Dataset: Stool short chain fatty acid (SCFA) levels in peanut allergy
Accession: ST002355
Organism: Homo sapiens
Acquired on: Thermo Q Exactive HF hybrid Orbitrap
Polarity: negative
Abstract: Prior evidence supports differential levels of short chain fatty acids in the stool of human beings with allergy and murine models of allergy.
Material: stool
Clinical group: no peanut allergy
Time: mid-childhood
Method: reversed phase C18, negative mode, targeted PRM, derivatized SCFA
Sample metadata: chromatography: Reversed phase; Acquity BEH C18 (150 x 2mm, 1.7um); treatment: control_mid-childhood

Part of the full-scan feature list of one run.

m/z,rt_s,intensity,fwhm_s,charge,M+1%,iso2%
483.009,599,6.5e3,3,-,-,-
356.024,599,6.2e3,3,-,-,-
174.997,599,1.1e4,4,-,-,-
403.878,599,6.8e3,3,-,-,-
235.861,599,1.9e4,3,-,-,-
392.005,599,1.2e4,32,-,-,-
396.994,599,8.8e3,7,-,-,-
178.993,599,8.4e3,8,-,-,-
236.995,599,7.1e3,1,-,-,-
279.026,599,6.5e3,3,-,-,-
216.937,599,6.5e3,3,-,-,-
199.000,600,7.7e3,2,-,-,-
163.940,600,9.7e3,11,-,-,-
295.002,600,9.4e3,3,-,-,-
251.092,600,9.1e3,10,-,-,-
236.979,600,9.0e3,28,-,-,-
282.954,600,8.5e3,3,-,-,-
237.925,600,8.3e3,4,-,-,-
159.981,600,7.8e3,2,-,-,-
227.011,601,9.7e3,2,-,-,-
189.920,601,8.8e3,23,-,-,-
377.044,601,8.6e3,14,-,-,-
265.890,601,7.8e3,4,-,-,-
262.995,601,1.4e4,15,-,-,-
215.128,601,8.0e3,7,-,-,-
189.954,601,7.6e3,3,-,-,-
187.018,601,7.5e3,7,-,-,-
333.898,601,7.3e3,2,-,-,-
434.991,602,8.6e3,10,-,-,-
317.003,602,7.8e3,2,-,-,-
245.004,602,7.8e3,5,-,-,-
359.011,602,7.7e3,4,-,-,-
435.028,602,9.8e3,4,-,-,-
365.044,602,8.3e3,11,-,-,-
174.914,602,8.0e3,2,-,-,-
234.912,602,7.9e3,6,-,-,-
185.006,602,6.6e3,3,-,-,-
235.861,602,1.9e4,4,-,-,-
350.858,602,8.1e3,2,-,-,-
241.072,603,1.2e4,11,-,-,-
154.995,603,8.1e3,3,-,-,-
211.018,603,7.8e3,2,-,-,-
469.029,603,7.0e3,3,-,-,-
335.054,603,9.6e3,40,-,-,-
256.102,603,8.3e3,4,-,-,-
265.067,603,8.2e3,2,-,-,-
322.887,603,8.0e3,7,-,-,-
278.987,603,1.1e4,8,-,-,-
388.986,603,1.1e4,4,-,-,-
207.005,603,8.6e3,4,-,-,-
287.906,603,8.0e3,4,-,-,-
475.022,603,7.6e3,5,-,-,-
324.973,603,6.6e3,2,-,-,-
199.804,603,1.4e4,75,-,-,-
267.026,603,1.2e4,77,-,-,-
254.990,603,1.0e4,71,-,-,-
329.007,603,9.7e3,31,-,-,-
312.990,603,8.6e3,6,-,-,-
409.031,603,7.5e3,3,-,-,-
360.993,603,7.2e3,2,-,-,-
215.930,604,2.5e4,3,-,-,-
443.096,604,1.9e4,3,-,-,-
178.050,604,1.1e4,52,-,-,-
379.004,604,9.9e3,26,-,-,-
302.991,604,8.4e3,7,-,-,-
246.073,604,8.0e3,2,-,-,-
359.998,604,7.4e3,3,-,-,-
457.032,604,6.7e3,4,-,-,-
375.239,604,1.1e4,2,-,-,-
192.945,604,1.0e4,9,-,-,-
356.979,604,1.0e4,3,-,-,-
289.028,604,9.5e3,2,-,-,-
187.941,604,8.8e3,15,-,-,-
242.176,604,8.5e3,3,-,-,-
356.831,604,8.1e3,8,-,-,-
286.976,604,7.0e3,3,-,-,-
415.002,604,6.5e3,3,-,-,-
341.095,604,1.6e4,2,-,-,-
394.976,604,1.1e4,5,-,-,-
234.983,604,1.0e4,20,-,-,-
443.865,604,1.0e4,9,-,-,-
189.954,604,6.6e3,2,-,-,-
330.084,605,2.4e4,3,-,-,-
227.042,605,1.1e4,2,-,-,-
159.981,605,7.4e3,3,-,-,-
338.826,605,2.6e4,4,-,-,-
170.987,605,1.2e4,13,-,-,-
430.996,605,8.5e3,8,-,-,-
342.821,605,2.7e4,4,-,-,-
235.861,605,1.9e4,3,-,-,-
165.043,605,1.3e4,3,-,-,-
174.997,605,1.2e4,9,-,-,-
404.980,605,8.7e3,6,-,-,-
193.926,605,8.4e3,6,-,-,-
174.914,605,8.3e3,2,-,-,-
459.048,605,8.2e3,14,-,-,-
473.005,605,8.1e3,3,-,-,-
190.888,605,7.9e3,11,-,-,-
366.984,605,9.5e3,42,-,-,-
269.002,605,8.6e3,9,-,-,-
487.021,605,7.0e3,4,-,-,-
265.890,606,8.0e3,1,-,-,-
239.998,606,7.4e3,3,-,-,-
467.014,606,6.9e3,2,-,-,-
290.987,606,6.5e3,2,-,-,-
375.009,606,7.9e3,4,-,-,-
396.994,606,7.6e3,2,-,-,-
436.987,606,7.5e3,3,-,-,-
274.992,606,9.5e3,3,-,-,-
360.993,606,7.2e3,1,-,-,-
220.984,606,1.9e4,12,-,-,-
289.032,607,9.3e3,2,-,-,-
328.987,607,9.0e3,5,-,-,-
195.004,607,8.1e3,3,-,-,-
251.051,607,6.4e3,3,-,-,-
291.200,607,8.0e3,5,-,-,-
171.065,607,8.0e3,4,-,-,-
187.941,607,6.4e3,1,-,-,-
342.983,607,9.9e3,10,-,-,-
151.039,607,8.0e3,4,-,-,-
265.030,608,7.7e3,2,-,-,-
174.926,608,9.3e3,3,-,-,-
243.124,608,8.9e3,3,-,-,-
393.000,608,8.0e3,4,-,-,-
285.126,608,1.6e4,8,-,-,-
170.987,608,1.3e4,8,-,-,-
232.935,608,1.0e4,43,-,-,-
326.016,608,9.9e3,8,-,-,-
187.018,608,8.3e3,2,-,-,-
267.909,608,8.0e3,7,-,-,-
346.998,608,7.8e3,2,-,-,-
451.023,608,7.6e3,2,-,-,-
301.058,609,9.5e3,2,-,-,-
215.128,609,8.5e3,6,-,-,-
261.016,609,8.2e3,2,-,-,-
309.018,609,7.1e3,6,-,-,-
304.916,609,7.0e3,3,-,-,-
237.113,609,1.1e4,4,-,-,-
329.005,609,9.0e3,4,-,-,-
424.011,609,7.0e3,3,-,-,-
235.861,610,1.9e4,3,-,-,-
208.984,610,1.3e4,15,-,-,-
289.032,610,9.8e3,15,-,-,-
237.925,610,8.6e3,15,-,-,-
174.914,610,8.2e3,1,-,-,-
377.044,610,7.9e3,7,-,-,-
227.011,610,6.5e3,2,-,-,-
275.012,610,1.0e4,3,-,-,-
475.022,610,8.6e3,7,-,-,-
291.027,610,8.4e3,2,-,-,-
169.086,610,8.1e3,3,-,-,-
429.017,610,7.7e3,2,-,-,-
315.064,610,7.3e3,3,-,-,-
302.899,610,6.8e3,3,-,-,-
250.887,610,1.1e4,46,-,-,-
345.038,610,9.6e3,6,-,-,-
407.015,610,9.0e3,3,-,-,-
409.051,610,7.9e3,10,-,-,-
436.987,610,7.8e3,3,-,-,-
317.830,610,8.7e3,5,-,-,-
180.991,610,8.5e3,5,-,-,-
219.845,610,7.7e3,9,-,-,-
396.994,610,7.5e3,3,-,-,-
165.055,611,1.0e4,8,-,-,-
219.045,611,9.8e3,6,-,-,-
361.049,611,9.8e3,5,-,-,-
304.914,611,9.0e3,10,-,-,-
174.926,611,7.5e3,2,-,-,-
361.013,611,7.4e3,5,-,-,-
216.937,611,6.8e3,3,-,-,-
265.890,611,8.1e3,4,-,-,-
236.995,611,7.8e3,1,-,-,-
179.012,611,6.1e3,3,-,-,-
312.001,611,1.6e4,14,-,-,-
205.087,611,9.1e3,6,-,-,-
375.878,611,7.9e3,4,-,-,-
217.009,611,7.5e3,2,-,-,-
261.016,611,7.3e3,4,-,-,-
302.991,611,6.4e3,2,-,-,-
196.984,612,8.5e3,4,-,-,-
443.865,612,8.3e3,6,-,-,-
365.044,612,7.9e3,3,-,-,-
329.023,612,7.7e3,2,-,-,-
232.985,612,6.3e3,3,-,-,-
174.997,612,1.1e4,12,-,-,-
245.004,612,9.9e3,10,-,-,-
235.861,612,1.9e4,3,-,-,-
185.027,612,8.7e3,8,-,-,-
174.914,612,7.9e3,2,-,-,-
451.022,612,7.1e3,2,-,-,-
362.970,613,1.1e4,4,-,-,-
291.027,613,9.4e3,12,-,-,-
262.995,613,1.5e4,54,-,-,-
286.992,613,9.5e3,39,-,-,-
171.065,613,8.6e3,7,-,-,-
189.920,613,8.1e3,6,-,-,-
420.157,613,7.9e3,1,-,-,-
264.935,613,7.8e3,2,-,-,-
185.006,613,6.5e3,2,-,-,-
187.018,613,8.9e3,11,-,-,-
